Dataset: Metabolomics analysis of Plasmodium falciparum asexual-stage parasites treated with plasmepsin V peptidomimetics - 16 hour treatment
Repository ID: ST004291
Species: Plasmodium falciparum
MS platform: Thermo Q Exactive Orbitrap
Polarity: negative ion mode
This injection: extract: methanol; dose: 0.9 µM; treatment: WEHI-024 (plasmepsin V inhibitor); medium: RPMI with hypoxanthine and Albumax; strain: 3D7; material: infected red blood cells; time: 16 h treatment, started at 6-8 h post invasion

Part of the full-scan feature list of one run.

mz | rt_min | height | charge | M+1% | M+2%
294.960 | 5.62 | 1.1e5 | - | - | -
206.912 | 5.62 | 9.7e4 | - | - | -
100.978 | 5.62 | 9.3e4 | - | - | -
294.869 | 5.62 | 8.4e4 | - | - | -
140.997 | 5.62 | 7.2e4 | - | - | -
313.120 | 5.62 | 6.1e4 | - | - | -
599.834 | 5.62 | 6.1e4 | - | - | -
580.315 | 5.64 | 8.1e4 | - | - | -
833.745 | 5.64 | 7.0e4 | - | - | -
848.667 | 5.65 | 1.2e5 | - | - | -
838.060 | 5.65 | 9.2e4 | - | - | -
115.076 | 5.65 | 8.4e4 | - | - | -
747.791 | 5.67 | 1.0e5 | - | - | -
141.982 | 5.67 | 7.0e4 | - | - | -
966.014 | 5.67 | 6.1e4 | - | - | -
188.975 | 5.67 | 6.0e4 | - | - | -
442.864 | 5.68 | 1.1e5 | - | - | -
686.281 | 5.68 | 8.6e4 | - | - | -
649.632 | 5.68 | 7.5e4 | - | - | -
904.556 | 5.68 | 7.2e4 | - | - | -
524.868 | 5.68 | 6.8e4 | - | - | -
652.789 | 5.68 | 6.5e4 | - | - | -
872.664 | 5.68 | 6.1e4 | - | - | -
739.512 | 5.70 | 8.2e4 | - | - | -
866.719 | 5.70 | 7.4e4 | - | - | -
91.639 | 5.70 | 7.4e4 | - | - | -
185.112 | 5.70 | 6.8e4 | - | - | -
206.930 | 5.71 | 6.5e4 | - | - | -
853.752 | 5.73 | 6.3e4 | - | - | -
100.979 | 5.75 | 8.5e4 | - | - | -
620.599 | 5.76 | 6.3e4 | - | - | -
696.778 | 5.78 | 1.8e5 | - | - | -
686.779 | 5.78 | 6.2e4 | - | - | -
728.561 | 5.79 | 9.9e4 | 1 | 59 | -
765.575 | 5.79 | 6.9e4 | - | - | -
613.801 | 5.81 | 1.8e5 | - | - | -
145.979 | 5.81 | 1.5e5 | - | - | -
599.833 | 5.81 | 6.2e4 | - | - | -
895.653 | 5.81 | 5.7e4 | - | - | -
122.983 | 5.83 | 9.5e4 | - | - | -
800.773 | 5.83 | 8.5e4 | - | - | -
100.997 | 5.83 | 8.0e4 | - | - | -
652.788 | 5.83 | 7.6e4 | - | - | -
842.765 | 5.83 | 5.5e4 | - | - | -
764.570 | 5.84 | 1.7e5 | - | - | -
303.909 | 5.84 | 1.2e5 | - | - | -
777.569 | 5.84 | 7.0e4 | - | - | -
163.964 | 5.84 | 7.0e4 | - | - | -
485.854 | 5.86 | 1.1e5 | - | - | -
560.316 | 5.86 | 8.2e4 | 2 | 37 | -
100.999 | 5.86 | 7.3e4 | - | - | -
663.806 | 5.87 | 1.1e5 | - | - | -
122.951 | 5.87 | 1.0e5 | - | - | -
666.781 | 5.87 | 5.5e4 | - | - | -
188.907 | 5.89 | 1.6e5 | - | - | -
282.940 | 5.89 | 7.9e4 | - | - | -
795.564 | 5.89 | 5.4e4 | - | - | -
188.963 | 5.91 | 1.0e5 | - | - | -
100.974 | 5.91 | 8.5e4 | - | - | -
780.589 | 5.91 | 7.2e4 | - | - | -
221.154 | 5.91 | 6.8e4 | - | - | -
655.292 | 5.91 | 5.5e4 | - | - | -
313.120 | 5.91 | 5.3e4 | - | - | -
652.820 | 5.91 | 5.1e4 | - | - | -
957.656 | 5.92 | 1.2e5 | - | - | -
122.977 | 5.92 | 1.0e5 | - | - | -
212.075 | 5.92 | 6.6e4 | - | - | -
641.825 | 5.92 | 6.1e4 | - | - | -
100.973 | 5.94 | 1.0e5 | - | - | -
864.729 | 5.94 | 8.9e4 | - | - | -
813.735 | 5.94 | 8.0e4 | - | - | -
206.913 | 5.94 | 7.9e4 | - | - | -
294.938 | 5.94 | 7.4e4 | - | - | -
170.997 | 5.94 | 6.2e4 | - | - | -
754.085 | 5.96 | 1.5e5 | - | - | -
295.406 | 5.96 | 1.5e5 | - | - | -
100.979 | 5.96 | 8.0e4 | - | - | -
769.772 | 5.96 | 7.7e4 | - | - | -
91.639 | 5.96 | 6.9e4 | - | - | -
739.765 | 5.96 | 6.5e4 | - | - | -
473.858 | 5.97 | 1.3e5 | - | - | -
767.750 | 5.97 | 6.2e4 | - | - | -
661.451 | 5.97 | 5.4e4 | - | - | -
873.381 | 5.99 | 9.9e4 | - | - | -
904.556 | 5.99 | 5.6e4 | - | - | -
353.049 | 6.02 | 2.0e5 | 1 | 31 | -
188.916 | 6.02 | 1.0e5 | - | - | -
122.982 | 6.02 | 9.5e4 | - | - | -
100.997 | 6.02 | 8.2e4 | - | - | -
673.482 | 6.02 | 6.7e4 | - | - | -
983.674 | 6.04 | 1.7e5 | - | - | -
188.968 | 6.04 | 1.4e5 | - | - | -
206.983 | 6.04 | 5.8e4 | - | - | -
130.087 | 6.04 | 5.4e4 | - | - | -
872.661 | 6.04 | 5.3e4 | - | - | -
178.095 | 6.04 | 5.1e4 | - | - | -
226.164 | 6.05 | 1.0e5 | - | - | -
633.298 | 6.05 | 6.9e4 | - | - | -
887.689 | 6.05 | 6.7e4 | - | - | -
1116.642 | 6.05 | 6.5e4 | - | - | -
